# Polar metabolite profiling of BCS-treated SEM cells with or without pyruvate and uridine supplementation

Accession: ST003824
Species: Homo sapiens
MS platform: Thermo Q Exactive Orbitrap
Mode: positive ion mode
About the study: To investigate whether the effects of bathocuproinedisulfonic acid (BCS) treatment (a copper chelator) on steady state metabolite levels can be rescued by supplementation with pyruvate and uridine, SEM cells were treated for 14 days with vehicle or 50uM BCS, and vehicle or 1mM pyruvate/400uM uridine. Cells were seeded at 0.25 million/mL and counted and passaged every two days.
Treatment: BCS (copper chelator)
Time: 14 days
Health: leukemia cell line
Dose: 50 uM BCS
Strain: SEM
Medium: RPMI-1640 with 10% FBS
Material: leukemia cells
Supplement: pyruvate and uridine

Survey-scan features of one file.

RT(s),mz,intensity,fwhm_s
127,251.185,4.6e6,7
127,211.096,2.6e6,7
127,380.162,2.1e6,9
127,163.132,1.2e6,7
127,295.210,1.1e6,9
127,357.086,9.3e5,9
127,522.354,9.0e5,10
127,356.012,8.5e5,9
129,496.338,1.8e6,9
129,178.122,1.5e6,102
129,250.062,1.0e6,9
129,473.081,6.4e5,10
132,216.195,2.2e6,7
132,237.169,1.4e6,9
132,309.125,7.9e5,9
132,476.304,7.5e5,7
133,226.180,8.1e7,7
133,244.190,5.0e7,7
133,198.185,3.9e6,7
133,180.174,3.1e6,7
133,289.247,2.7e6,7
133,266.172,2.1e6,7
133,208.169,2.0e6,7
133,287.232,1.5e6,7
133,302.242,1.5e6,7
133,432.278,1.2e6,7
133,163.148,1.0e6,9
133,181.158,1.0e6,9
133,227.164,7.4e5,9
133,180.101,6.5e5,9
135,459.066,1.2e7,7
135,228.159,7.2e6,7
135,236.047,1.1e6,7
135,243.206,7.2e5,9
136,193.143,2.4e6,7
136,388.252,1.2e6,7
136,122.096,1.2e6,28
136,343.293,8.0e5,9
138,344.226,1.7e6,7
138,135.101,1.7e6,7
139,212.164,1.3e7,6
139,230.174,5.5e6,6
139,249.134,1.1e6,7
139,213.123,9.8e5,7
139,184.169,9.6e5,6
139,166.159,7.0e5,6
139,516.007,6.8e5,7
139,152.107,6.6e5,7
141,300.200,4.5e6,6
141,222.031,3.6e6,6
141,445.050,3.2e6,6
141,283.174,3.0e6,6
141,427.093,1.4e6,6
141,400.241,1.0e6,7
141,190.118,1.0e6,6
141,240.159,8.7e5,6
141,179.127,6.3e5,9
141,243.098,6.3e5,6
142,239.148,2.0e7,6
142,192.159,1.3e7,6
142,256.175,4.9e6,6
142,198.148,4.0e6,6
142,239.066,3.5e6,6
142,238.082,3.0e6,6
142,470.066,1.7e6,9
142,216.159,1.4e6,6
142,404.073,1.3e6,6
142,258.169,1.1e6,7
142,325.101,1.0e6,7
142,196.096,6.0e5,10
144,521.082,4.9e6,7
144,431.034,1.0e6,7
144,133.086,7.0e5,17
147,195.122,1.5e7,15
147,118.086,1.4e6,204
147,212.149,9.6e5,15
153,114.091,3.9e6,17
153,167.081,2.4e6,35
157,169.133,7.4e5,17
162,172.133,9.8e5,21
163,138.091,2.4e6,14
168,151.096,9.6e6,15
168,168.123,2.4e6,15
168,89.059,6.5e5,17
169,166.097,2.7e6,5
175,521.082,3.0e6,26
175,304.298,7.9e5,23
178,166.097,1.7e7,8
180,149.071,1.4e6,39
180,190.097,6.3e5,30
181,183.076,2.3e6,9
181,201.087,1.3e6,9
181,256.092,6.3e5,15
183,102.055,3.3e6,12
183,155.081,8.0e5,17
184,144.982,1.2e6,40
186,417.019,1.8e6,21
187,123.055,3.7e6,12
195,156.065,6.0e5,51
198,166.097,1.6e7,13
198,170.117,1.1e6,33
201,594.039,6.2e5,16
204,910.843,6.3e5,22
205,482.903,1.2e6,31
208,311.072,1.1e6,15
210,466.905,3.3e6,25
210,878.869,2.4e6,21
210,102.074,8.7e5,6
210,252.108,7.4e5,15
211,289.091,1.1e7,16
211,127.039,7.2e6,16
214,101.071,2.5e7,13
214,185.092,6.6e6,21
216,450.931,9.8e6,25
217,873.913,1.4e6,24
219,170.081,3.4e6,13
220,127.086,3.0e6,19
227,477.948,4.5e6,63
229,445.976,8.1e7,69
229,232.154,2.1e6,22
229,410.938,1.1e6,63
244,180.086,1.3e6,31
245,172.060,1.5e6,18
257,257.076,8.9e6,51
257,343.112,7.7e5,22
267,136.061,5.3e6,15
269,114.066,7.6e5,6
274,114.091,8.3e5,31
279,114.066,2.3e6,13
280,289.054,2.2e6,19
280,117.085,1.8e6,15
289,148.060,2.1e6,29
290,220.117,3.4e6,81
290,120.080,6.9e5,6
299,114.091,8.0e5,7
302,88.075,1.5e6,12
302,130.159,9.1e5,32
305,129.104,1.1e7,20
305,166.086,9.8e6,20
305,120.080,4.3e6,20
307,176.113,2.3e7,13
307,175.110,1.8e6,19
308,128.101,8.5e5,20
314,185.092,6.8e5,20
317,130.159,2.4e6,15
323,130.159,1.5e6,15
323,140.107,8.1e5,9
324,158.117,4.7e6,15
326,413.981,1.0e6,69
326,139.119,7.0e5,6
329,414.003,1.5e8,69
329,378.967,1.8e6,70
329,148.060,1.0e6,12
329,86.096,6.9e5,6
329,812.971,6.8e5,60
334,86.096,1.6e6,6
337,92.110,1.5e6,9
339,809.971,9.4e6,69
339,413.993,2.6e6,7
340,413.975,1.1e6,61
342,144.982,8.0e5,22
343,353.115,4.1e6,7
345,364.987,2.3e6,82
345,415.096,9.9e5,10
345,431.091,7.8e5,10
346,367.003,7.1e5,13
348,168.011,3.1e6,19
348,351.009,2.6e6,81
348,301.047,2.4e6,15
348,319.019,1.0e6,22
348,148.060,9.2e5,18
348,336.022,7.0e5,18
349,418.959,4.3e6,18
349,337.030,3.6e6,19
349,335.014,9.2e5,18
350,212.095,5.4e6,56
350,814.927,1.8e6,25
350,127.061,1.3e6,13
350,434.933,1.0e6,21
350,239.138,6.2e5,67
352,204.123,4.6e6,18
355,102.127,7.4e5,35
356,228.195,8.5e5,72
358,86.096,6.0e6,21
361,127.072,7.2e5,15
362,119.089,2.6e6,16
362,171.112,1.8e6,73
362,144.982,9.3e5,85
364,118.086,4.4e7,13
364,139.119,2.6e7,19
364,132.102,2.6e7,13
364,86.096,7.8e6,13
364,92.110,6.4e6,18
364,138.116,8.8e5,21
367,114.091,1.1e6,273
368,133.072,7.5e5,16
373,130.159,1.6e6,9
377,102.055,9.1e6,12
379,120.065,6.4e6,39
379,100.112,7.0e5,67
382,188.070,5.9e6,19
382,88.112,1.0e6,37
383,150.058,8.7e6,22
383,205.097,4.9e6,19
383,133.032,3.4e6,22
383,109.063,1.2e6,21
383,155.068,9.8e5,21
383,203.102,7.1e5,22
386,156.072,2.3e7,21
386,138.048,7.8e6,21
386,158.068,1.1e6,21
392,414.004,1.1e6,6
392,814.927,8.2e5,6
406,102.127,2.2e6,27
407,113.107,1.5e6,15
407,152.056,8.4e5,14
412,161.165,6.0e5,27
415,418.959,1.1e6,6
418,158.154,1.1e6,23
421,129.102,2.3e6,18
421,203.139,8.4e5,17
424,185.092,2.8e6,18
424,88.112,2.8e6,24
424,418.959,8.2e5,6
424,165.051,7.7e5,35
427,120.065,6.9e6,24
427,173.201,9.7e5,179
430,88.112,5.4e6,10
430,219.097,1.2e6,12
431,388.985,1.7e6,9
431,117.074,1.4e6,4
431,72.081,9.1e5,12
431,130.050,7.5e5,10
431,404.959,6.6e5,9
433,124.100,6.9e6,12
433,118.086,6.3e6,16
433,257.076,5.1e6,10
433,77.091,2.1e6,9
433,275.087,1.8e6,10
433,256.092,1.5e6,9
433,282.082,1.3e6,10
433,217.081,1.1e6,10
433,230.186,9.6e5,13
434,303.081,9.7e5,10
436,122.084,2.7e7,6
439,88.075,1.4e6,10
440,116.070,1.8e8,15
440,122.084,3.2e7,10
440,117.074,1.0e7,15
440,70.065,4.5e6,15
440,75.075,1.7e6,10
440,171.149,1.4e6,567
440,156.102,7.3e5,15
442,121.081,1.0e6,15
443,378.137,3.7e6,12
443,117.067,6.4e5,9
446,263.075,3.9e6,18
446,245.065,1.1e6,19
452,217.081,8.3e5,14
454,182.081,1.3e7,12
454,165.054,3.5e6,9
454,136.075,3.4e6,12
454,130.159,1.0e6,98
454,123.044,9.5e5,12
454,454.175,6.8e5,11
455,192.108,2.5e7,12
455,174.084,5.7e6,12
455,145.099,4.8e6,12
455,130.067,1.6e6,12
455,191.105,1.6e6,12
455,156.074,9.6e5,12
455,127.076,9.5e5,11
457,256.092,7.2e6,15
457,170.092,2.6e6,17
457,173.055,7.9e5,78
458,122.081,1.7e6,12
472,162.112,6.8e6,12
473,274.103,8.0e5,15
475,146.117,3.0e6,14
480,229.081,3.3e6,9
486,175.107,2.2e6,14
490,166.053,5.7e6,11
490,172.067,1.2e6,11
490,203.066,1.1e6,15
490,198.089,7.2e5,11
492,74.096,3.5e6,27
492,385.127,6.3e5,12
493,102.127,9.6e5,18
495,232.081,2.7e6,21
496,247.057,1.0e7,9
496,269.039,2.9e6,9
496,438.098,2.0e6,9
496,215.055,8.3e5,19
496,155.045,8.2e5,21
496,173.021,6.2e5,9
498,319.004,1.3e6,12
499,323.011,2.8e6,12
501,709.066,1.3e6,12
501,446.051,1.1e6,12
501,444.054,1.0e6,10
501,202.034,8.5e5,10
502,192.050,6.6e7,16
502,713.060,3.1e6,12
502,711.063,2.7e6,12
502,210.060,2.5e6,9
502,338.049,2.3e6,13
502,340.045,1.8e6,13
502,717.054,1.4e6,12
502,208.045,1.3e6,15
502,336.052,1.2e6,13
502,177.043,9.7e5,13
502,179.040,8.5e5,13
502,338.340,8.1e5,12
502,342.042,8.0e5,13
502,448.048,7.7e5,12
502,146.044,7.6e5,13
502,285.046,6.6e5,13
502,499.055,6.4e5,12
504,212.095,2.2e7,18
504,174.039,9.2e6,12
504,232.042,5.2e6,9
504,337.030,3.5e6,13
504,214.032,1.8e6,15
504,225.071,1.7e6,16
504,190.034,1.7e6,15
504,209.076,1.3e6,16
504,319.018,1.2e6,13
504,191.066,9.6e5,19
504,148.060,9.2e5,15
504,293.097,8.9e5,10
504,156.029,8.4e5,12
504,257.076,8.3e5,18
504,239.138,7.1e5,21
504,130.050,6.6e5,16
505,165.087,4.3e6,9
505,171.112,1.8e6,101
505,230.026,1.6e6,18
505,104.070,1.6e6,47
505,241.059,6.1e5,18
507,258.109,7.5e5,12
511,231.097,6.1e5,14
513,178.071,1.0e6,9
513,247.139,7.7e5,14
514,141.999,8.6e5,14
517,203.066,8.4e5,11
519,74.060,1.1e6,11
520,120.065,1.1e7,11
520,125.076,5.6e6,11
520,102.055,1.9e6,9
520,107.065,8.1e5,9
520,78.067,6.7e5,12
523,133.068,4.0e6,6
523,88.112,6.0e5,15
528,132.065,7.4e7,15
528,132.075,2.1e7,6
528,90.055,5.2e6,6
528,118.086,2.0e6,7
528,86.060,1.8e6,15
528,355.066,1.2e6,13
528,94.062,6.1e5,4
529,104.107,7.8e6,7
531,189.196,1.4e6,36
532,441.161,3.1e7,10
532,280.091,7.1e5,10
534,104.107,9.0e6,10
535,258.109,9.0e7,12
537,165.088,1.3e7,30
537,90.055,1.3e7,10
537,156.076,6.4e6,25
537,94.062,3.1e6,12
537,249.107,1.0e6,25
537,129.066,9.7e5,10
537,230.026,7.6e5,9
537,164.084,6.0e5,31
538,333.085,3.9e7,37
538,336.088,6.4e6,37
538,232.042,2.2e6,7
538,666.128,1.8e6,12
538,118.079,1.6e6,21
538,231.097,7.6e5,10
540,192.050,6.9e6,15
540,337.029,6.7e6,16
540,319.019,1.9e6,18
540,373.035,1.2e6,21
540,166.071,7.7e5,35
540,144.982,6.6e5,173
541,126.022,3.2e7,13
541,174.039,3.5e6,15
541,251.036,2.7e6,12
541,148.003,7.4e5,16
541,501.065,7.1e5,9
541,345.054,7.0e5,9
541,773.068,5.9e5,10
543,210.060,1.4e6,21
543,323.093,8.5e5,15
543,394.076,8.1e5,28
544,199.021,5.2e6,31
544,368.080,3.0e6,18
544,113.023,8.4e5,15
544,85.028,6.3e5,22
